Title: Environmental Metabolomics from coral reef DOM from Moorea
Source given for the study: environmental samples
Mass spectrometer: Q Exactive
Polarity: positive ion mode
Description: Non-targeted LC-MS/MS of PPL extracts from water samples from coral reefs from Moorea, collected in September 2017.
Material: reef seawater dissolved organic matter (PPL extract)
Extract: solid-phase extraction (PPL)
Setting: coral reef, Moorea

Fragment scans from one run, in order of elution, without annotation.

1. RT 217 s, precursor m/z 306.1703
306.171 100
288.196 2
288.160 15
288.125 3
274.145 16
274.109 4
274.037 1
271.118 2
270.149 1
262.180 4
260.165 4
256.134 10
253.108 2
243.123 1
228.139 6
214.087 2
205.086 3
193.086 1
173.060 2
119.086 2
96.081 10
86.060 1

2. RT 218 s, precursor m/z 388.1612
371.228 25
371.135 21
353.161 13
353.124 51
353.087 12
335.150 18
335.113 45
325.129 22
317.139 12
317.103 17
307.118 38
293.102 13
289.144 11
289.107 32
279.123 12
271.097 14
261.113 20
247.097 10
215.107 12
177.113 22
133.086 75
89.060 100

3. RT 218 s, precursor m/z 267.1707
267.172 80
250.108 12
249.160 12
249.126 12
231.149 18
185.082 35
171.066 20
153.055 14
143.071 91
141.055 18
139.039 50
129.055 97
125.060 42
119.071 14
115.076 15
111.044 100
101.060 51
99.044 22
95.049 15
89.060 14
83.050 22
75.045 28

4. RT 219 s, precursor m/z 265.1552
265.155 100
248.128 3
247.145 28
247.107 3
233.129 4
233.095 2
229.134 58
220.098 3
219.102 2
214.111 3
201.140 5
201.091 3
176.108 2
173.096 2
171.066 7
159.081 2
131.086 2
115.076 3
113.024 4
105.070 2
103.039 2
87.044 2

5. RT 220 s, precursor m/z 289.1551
289.155 26
257.129 100
242.106 3
229.134 11
214.111 3

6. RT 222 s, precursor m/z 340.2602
340.260 87
322.249 100
227.176 24
226.192 6
209.165 53
114.092 24
113.107 11
96.081 23

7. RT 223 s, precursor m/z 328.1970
311.171 14
177.113 5
161.081 8
133.086 15
117.055 100
103.076 6
103.039 5
89.060 27
87.044 3

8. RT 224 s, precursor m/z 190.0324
190.033 37
188.108 2
175.099 3
172.022 8
163.022 4
162.038 33
162.001 4
148.076 3
137.006 100
135.998 6
135.027 11
134.097 2
130.065 4
109.011 17
91.054 3

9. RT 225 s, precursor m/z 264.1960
264.196 100
246.150 2
246.112 4
246.076 1
236.128 1
220.206 1
218.118 2
196.134 1
190.122 1
167.107 7
152.144 1
149.096 6
125.096 1
124.112 9
124.076 1
123.117 1
121.101 23
107.086 8
105.070 1
98.097 5
93.070 1
79.054 1

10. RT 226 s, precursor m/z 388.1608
388.165 33
371.133 41
353.161 25
353.124 100
335.150 43
335.113 83
325.129 47
317.139 27
317.102 35
307.118 83
293.102 24
289.108 52
261.113 35
247.096 28
245.118 23
243.102 22
233.117 22
201.091 23
133.086 48
117.055 45
89.060 74
87.044 26

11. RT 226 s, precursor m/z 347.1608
347.161 42
329.146 3
315.134 100
287.139 3
283.107 5
255.113 3
242.105 4
241.098 18
214.111 3

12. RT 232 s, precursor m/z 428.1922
411.169 28
411.121 57
410.137 27
393.157 70
393.118 100
375.145 77
375.107 68
365.121 61
357.135 43
357.101 30
347.150 44
347.113 86
329.139 53
329.102 34
319.118 30
301.144 30
301.107 44
287.128 29
283.133 28
273.112 29
215.107 24
184.074 26

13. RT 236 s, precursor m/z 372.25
372.252 10
355.223 16
355.140 9
354.239 15
337.212 37
337.128 17
319.118 11
309.133 7
291.123 10
273.112 7
245.186 9
245.117 5
228.160 21
227.176 10
210.149 100
182.154 26
140.071 6
128.071 14
111.044 8
100.112 15
100.076 4
89.060 5

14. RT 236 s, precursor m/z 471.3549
471.355 100
453.345 8
358.270 4
343.308 2
341.244 2
337.213 2
326.281 1
245.187 5
228.160 7
227.176 5
226.192 2
210.149 16
209.165 13
182.154 4
179.071 2
128.071 2
114.092 5
111.044 2
103.039 2
100.112 21
95.049 1
87.044 3

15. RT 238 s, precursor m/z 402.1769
402.178 39
385.152 37
367.140 100
367.102 49
349.129 82
349.092 28
339.146 36
339.108 28
331.118 48
321.134 66
321.097 43
307.118 26
303.123 61
293.103 22
289.107 27
285.113 27
275.128 38
243.102 24
215.108 23
177.113 24
133.086 56
89.060 91

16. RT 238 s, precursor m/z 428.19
411.121 58
393.156 100
393.117 95
375.145 73
375.107 52
365.162 36
365.121 52
357.135 46
347.150 56
347.113 69
329.139 63
329.102 41
319.118 35
311.128 27
301.143 40
301.107 35
283.133 25
273.112 28
257.118 32
255.102 36
227.108 28
215.108 24

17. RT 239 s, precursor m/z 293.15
293.150 100
276.123 3
275.176 8
275.138 9
261.159 2
261.123 2
248.128 8
243.150 6
230.119 3
229.121 2
204.139 2
201.091 2
187.112 3
173.096 2
163.112 4
159.117 3
152.071 4
145.101 3
124.076 39
122.060 10
119.086 2
105.070 2

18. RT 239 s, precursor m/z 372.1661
355.141 30
337.167 15
337.130 61
337.093 12
327.202 38
319.156 21
319.119 43
309.135 26
301.109 13
291.124 40
291.088 12
277.109 13
273.114 22
263.129 13
245.118 19
231.102 13
227.107 11
203.107 12
177.113 18
133.086 76
89.060 100
87.044 14

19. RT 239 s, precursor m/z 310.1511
310.152 100
293.150 41
292.191 1
292.152 2
292.118 3
292.082 3
278.102 1
275.130 1
274.108 1
264.125 2
264.089 1
250.130 2
248.129 2
246.112 2
246.077 2
124.076 9
122.060 2
99.044 1

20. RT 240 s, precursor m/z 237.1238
237.124 100
220.097 5
219.103 4
219.064 4
209.130 5
192.102 40
191.104 5
177.091 6
173.097 5
166.123 7
164.107 44
163.076 5
149.096 5
145.101 7
140.071 11
135.081 4
131.086 4
121.102 5
119.086 4
107.086 4
98.060 12
96.044 5

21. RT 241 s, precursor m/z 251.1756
251.176 100
233.165 58
205.170 13
164.131 2
163.124 2
117.055 2

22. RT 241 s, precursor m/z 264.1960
264.196 100
246.186 2
246.150 1
246.112 2
246.077 1
232.146 4
220.206 3
218.119 1
211.097 1
167.107 6
165.151 1
149.096 7
125.096 1
124.112 11
123.117 3
121.101 24
119.085 1
107.086 7
105.070 1
98.097 9
93.070 1
79.054 1

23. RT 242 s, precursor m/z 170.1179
170.118 65
153.091 17
152.107 12
142.123 31
135.081 41
125.096 95
124.112 52
117.070 5
111.081 6
109.101 10
107.086 96
100.112 13
100.076 7
97.101 100
93.070 19
91.054 3
86.060 12
83.086 61
83.049 3
82.065 3
81.070 13
79.055 41

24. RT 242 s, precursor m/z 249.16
249.160 100
233.071 3
232.133 2
231.150 86
227.105 9
216.127 5
205.091 3
204.139 4
204.103 2
203.155 8
203.106 2
189.091 2
188.131 3
183.078 2
161.097 2
161.065 2

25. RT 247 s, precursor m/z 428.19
411.170 27
411.121 54
410.269 42
393.156 100
393.117 93
375.145 89
375.107 59
365.121 60
357.134 53
347.150 62
347.113 67
329.139 67
329.102 35
319.118 27
315.123 26
311.128 26
301.144 41
301.108 35
285.113 25
283.133 28
241.124 29
215.107 26

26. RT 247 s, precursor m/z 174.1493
174.149 4
157.123 4
156.139 21
139.112 100
121.101 72
114.128 6
114.092 4
111.117 21
100.076 14
97.101 56
97.065 28
95.086 25
93.070 40
86.060 12
83.086 2
83.049 12
81.070 45
79.055 13

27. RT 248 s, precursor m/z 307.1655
307.166 100
289.155 75
289.117 4
275.139 13
261.161 7
261.112 4
257.129 3
243.138 4
243.099 4
229.136 8
215.105 3
201.090 4
187.111 3
173.097 5
161.096 3
157.101 3
145.101 3
131.086 3
105.070 3
99.044 2
93.070 3
81.070 3

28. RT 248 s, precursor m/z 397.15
397.154 96
380.134 44
379.140 100
362.125 40
361.130 63
351.148 38
343.156 35
343.118 39
333.135 76
319.121 35
315.123 76
297.113 37
287.128 56
273.113 41
269.118 44
255.102 38
241.123 43
231.102 44
227.107 53
199.112 45
187.112 38
173.097 36

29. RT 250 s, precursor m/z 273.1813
256.155 95
241.163 4
237.113 4
228.160 37
224.129 84
206.118 54
195.102 5
180.139 8
178.123 15
177.091 4
146.118 14
135.080 4
129.091 43
128.071 18
114.092 100
111.044 10
109.065 5
107.086 5
100.076 13
97.065 8
96.081 57
83.049 4

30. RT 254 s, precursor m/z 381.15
364.142 38
363.148 100
363.102 38
349.138 38
345.136 88
335.151 43
317.141 64
317.110 45
303.125 43
299.129 69
271.134 59
257.118 43
243.102 40
229.122 45
229.087 37
227.108 37
215.107 46
213.093 38
187.112 50
173.096 48
157.102 38
109.065 36

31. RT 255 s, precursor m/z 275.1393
275.139 100
258.111 4
232.134 18
230.118 60
204.139 32
202.123 13
190.123 12
188.107 22
187.112 12
174.128 4
161.096 15
159.117 16
157.102 4
154.087 4
147.117 5
145.101 7
137.060 4
136.076 9
133.101 9
122.060 39
120.045 4
94.065 6

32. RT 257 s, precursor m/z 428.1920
428.193 40
411.167 46
411.128 42
393.156 100
393.117 77
375.145 84
375.107 43
365.162 30
365.121 44
357.134 46
347.150 62
347.113 56
329.139 64
329.102 30
319.118 25
315.123 26
311.128 26
301.144 39
301.107 29
287.128 33
283.134 25
215.107 24

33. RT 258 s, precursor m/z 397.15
397.149 59
380.134 58
379.139 100
362.126 41
361.130 86
351.147 50
343.118 51
333.133 82
319.120 41
315.160 47
315.123 97
301.109 48
287.129 72
273.113 62
269.118 47
255.102 45
245.118 45
241.123 42
227.108 59
215.108 46
173.096 47
109.065 42

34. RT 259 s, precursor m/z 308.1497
308.150 69
290.139 100
276.123 13
262.144 11
258.113 5
230.118 28
202.123 4
188.107 3

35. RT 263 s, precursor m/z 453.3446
453.344 100
435.334 70
340.260 5
339.276 4
322.249 37
321.265 3
228.160 10
227.176 5
226.192 10
209.165 39
208.181 2
114.092 33
113.108 7
96.081 12

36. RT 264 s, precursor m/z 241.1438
241.144 43
223.134 100
205.123 7
167.107 5
167.071 6
165.091 19
149.097 4
149.060 4
139.112 7
139.076 4
125.096 8
123.117 34
123.081 6
121.101 12
121.065 9
109.065 11
107.086 12
101.024 85
95.086 3
93.070 4
85.029 17
81.070 5

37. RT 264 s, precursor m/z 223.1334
223.131 77
205.122 22
205.085 16
177.127 16
177.091 33
167.071 19
165.092 19
163.112 40
163.076 27
159.117 21
149.096 19
149.024 19
135.081 25
131.086 15
123.117 23
121.065 22
119.086 16
109.065 16
107.086 25
105.070 18
101.024 100
93.070 18

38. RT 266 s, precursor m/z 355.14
355.137 11
337.130 11
320.116 8
319.118 11
291.123 13
273.113 11
245.118 10
231.160 7
231.103 8
203.107 8
189.091 7
187.134 15
185.097 6
173.096 7
151.097 13
133.086 86
109.065 7
107.071 9
99.081 60
89.060 100
87.044 21
81.070 21

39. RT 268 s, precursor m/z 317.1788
317.181 100
299.134 5
181.087 5
173.133 6
163.076 6
161.097 5
153.091 5
145.102 6
135.081 6
131.086 6
123.117 6
121.101 6
121.065 8
119.086 6
109.065 6
107.086 9
105.070 5
95.086 10
95.049 5
93.070 11
83.086 5
81.070 11

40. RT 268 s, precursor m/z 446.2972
411.178 57
411.129 81
393.160 92
393.109 58
383.130 42
375.145 62
365.164 61
365.120 55
351.145 40
347.150 67
347.113 46
333.136 37
329.139 45
319.119 37
301.108 36
287.129 43
247.096 34
133.086 78
117.055 91
103.076 98
89.060 100
87.044 43

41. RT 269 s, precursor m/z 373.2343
356.142 9
355.225 25
338.131 12
337.212 39
320.120 6
245.187 6
242.140 7
231.102 6
228.160 23
210.149 100
182.154 33
147.117 6
140.071 6
128.071 14
119.086 6
114.092 40
111.044 10
109.065 6
100.112 17
95.049 7
87.044 7
81.070 6

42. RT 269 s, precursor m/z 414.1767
414.173 20
397.149 53
379.178 32
379.140 100
361.167 31
361.129 70
351.145 42
343.155 27
343.118 27
337.129 21
333.134 70
319.118 25
315.159 31
315.123 61
305.139 29
287.129 39
273.113 34
269.118 19
259.134 18
229.123 17
227.108 18
216.139 20

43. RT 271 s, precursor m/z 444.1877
427.164 38
409.151 100
391.139 83
381.159 29
373.128 45
363.145 85
349.128 41
345.134 79
331.118 37
327.123 28
317.139 41
303.123 31
299.128 27
285.113 30
271.133 23
257.118 26
229.123 24
205.108 50
141.055 70
127.076 30
119.071 63
113.060 32

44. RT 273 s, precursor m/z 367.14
367.139 100
349.174 45
349.131 90
331.155 48
331.118 64
321.136 48
303.160 52
303.124 92
285.149 52
285.113 48
275.129 46
257.118 58
243.139 39
243.102 52
241.124 34
229.123 50
215.107 56
211.112 37
201.128 38
199.112 33
159.117 34
157.101 35

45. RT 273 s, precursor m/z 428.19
411.173 45
393.156 100
393.117 54
375.145 80
375.101 28
365.162 38
365.120 39
357.134 39
347.150 65
347.113 37
333.134 25
329.139 52
329.102 21
319.118 20
315.123 21
311.128 26
301.144 37
301.107 26
287.128 29
283.133 26
269.117 22
241.124 23

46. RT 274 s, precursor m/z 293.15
293.150 100
276.123 4
275.135 6
258.113 4
248.129 26
247.136 4
233.115 3
230.118 7
229.123 5
223.109 7
220.098 14
206.082 24
205.098 6
188.071 3
187.112 3
173.096 3
160.076 3
159.117 3
145.102 3
136.076 3
135.081 3
124.076 4

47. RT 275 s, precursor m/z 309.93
309.926 62
293.141 5
293.103 2
292.156 5
292.119 11
278.139 3
278.102 4
275.128 3
274.110 3
264.869 100
264.124 4
250.108 3
248.129 2
247.133 2
246.113 4
232.097 4
229.123 3
204.100 3
187.112 2

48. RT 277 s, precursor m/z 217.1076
217.107 70
199.097 10
173.081 93
171.117 3
157.101 2
155.071 100
143.086 2
129.055 21
127.076 6
113.060 2
111.080 2
111.044 68
101.060 14
89.060 12
89.023 3
85.065 3
83.086 2
83.049 17

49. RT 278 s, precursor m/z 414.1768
397.149 49
379.177 25
379.140 100
361.167 36
361.128 59
351.145 46
343.156 22
343.118 25
333.171 17
333.134 60
319.119 25
315.160 26
315.123 43
305.139 24
301.107 22
297.112 17
291.123 17
287.128 31
273.113 23
271.134 19
231.102 16
99.044 29

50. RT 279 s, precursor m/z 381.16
381.156 83
363.146 100
345.135 85
335.150 46
317.140 89
303.126 38
299.165 42
299.128 72
289.145 41
275.129 40
271.133 67
257.118 58
255.138 38
253.124 39
229.123 51
215.107 51
211.112 39
201.092 38
187.112 46
185.097 39
171.118 40
157.101 46

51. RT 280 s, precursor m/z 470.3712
453.345 100
435.334 26
435.171 5
417.155 4
399.141 2
389.165 3
371.150 2
357.134 2
336.229 8
326.281 3
226.192 7
210.150 15
209.165 17
182.154 4
128.071 2
100.112 14

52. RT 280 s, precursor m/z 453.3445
453.344 100
435.334 34
417.323 2
343.307 1
336.229 9
335.245 1
326.280 5
308.270 1
228.160 2
227.176 2
226.192 10
210.149 23
209.165 27
182.154 8
140.071 1
139.087 3
128.071 2
127.087 1
111.044 2
110.060 1
100.112 26
83.086 2

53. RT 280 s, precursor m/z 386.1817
369.155 43
351.182 16
351.145 100
351.107 29
333.171 20
333.134 70
333.096 15
323.150 31
323.113 21
315.123 25
305.139 67
305.103 19
291.123 20
287.128 39
277.144 20
273.113 16
259.133 28
245.117 20
217.123 16
162.092 15
147.102 16
89.060 36

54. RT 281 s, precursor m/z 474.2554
235.118 3
161.081 11
147.102 3
147.065 5
133.086 6
131.070 2
127.076 5
117.055 100
103.076 7
103.039 50
89.060 7
87.044 6

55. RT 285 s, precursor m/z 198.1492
198.149 37
180.139 7
170.154 100
166.087 3
152.144 5
152.107 3
138.092 6
111.044 2
88.112 10
85.065 5
83.049 2

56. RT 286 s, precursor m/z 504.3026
487.275 4
177.113 7
161.081 11
133.086 25
117.055 100
89.060 35
87.044 4

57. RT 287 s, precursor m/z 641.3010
641.301 100
583.295 25
525.289 10

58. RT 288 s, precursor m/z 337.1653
337.164 100
319.157 20
319.120 15
301.144 17
291.160 9
291.124 13
273.149 16
273.114 14
255.139 11
245.117 11
231.137 9
227.143 10
227.108 11
217.122 11
213.128 9
203.107 9
199.112 11
185.133 10
171.117 10
159.117 9
157.102 12
145.102 9

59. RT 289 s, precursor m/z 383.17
366.161 79
365.163 78
365.118 60
348.151 56
347.150 100
329.139 53
319.155 71
319.119 65
301.144 98
301.108 59
283.133 57
273.146 56
273.115 54
259.134 68
255.138 58
241.123 55
231.103 54
227.108 56
203.107 59
187.112 64
147.081 54
109.065 55

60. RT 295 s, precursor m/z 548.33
531.302 2
177.112 7
161.081 11
133.086 25
117.055 100
89.060 37
87.044 5

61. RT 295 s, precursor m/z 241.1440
241.143 41
223.133 100
205.123 16
195.114 12
181.086 22
177.091 14
167.118 17
167.071 11
165.091 23
163.076 14
149.097 13
135.081 18
125.096 11
123.117 32
123.081 13
121.102 22
121.065 15
109.065 18
107.086 22
101.024 69
93.070 11
85.029 16

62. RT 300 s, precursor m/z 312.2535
312.253 22
295.154 3
295.117 4
294.243 46
294.134 4
277.143 3
277.107 3
276.233 50
249.112 2
186.149 100
168.139 19
142.123 4
138.128 4
126.092 3
124.076 2
109.101 2

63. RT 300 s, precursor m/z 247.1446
247.145 68
230.118 32
229.134 3
218.105 3
212.107 8
204.139 3
202.123 100
202.085 3
201.126 3
200.095 4
188.108 5
187.112 3
184.113 3
176.143 2
176.107 4
174.128 11
174.092 14
173.083 3
159.117 5
148.112 3
147.056 3
131.086 2
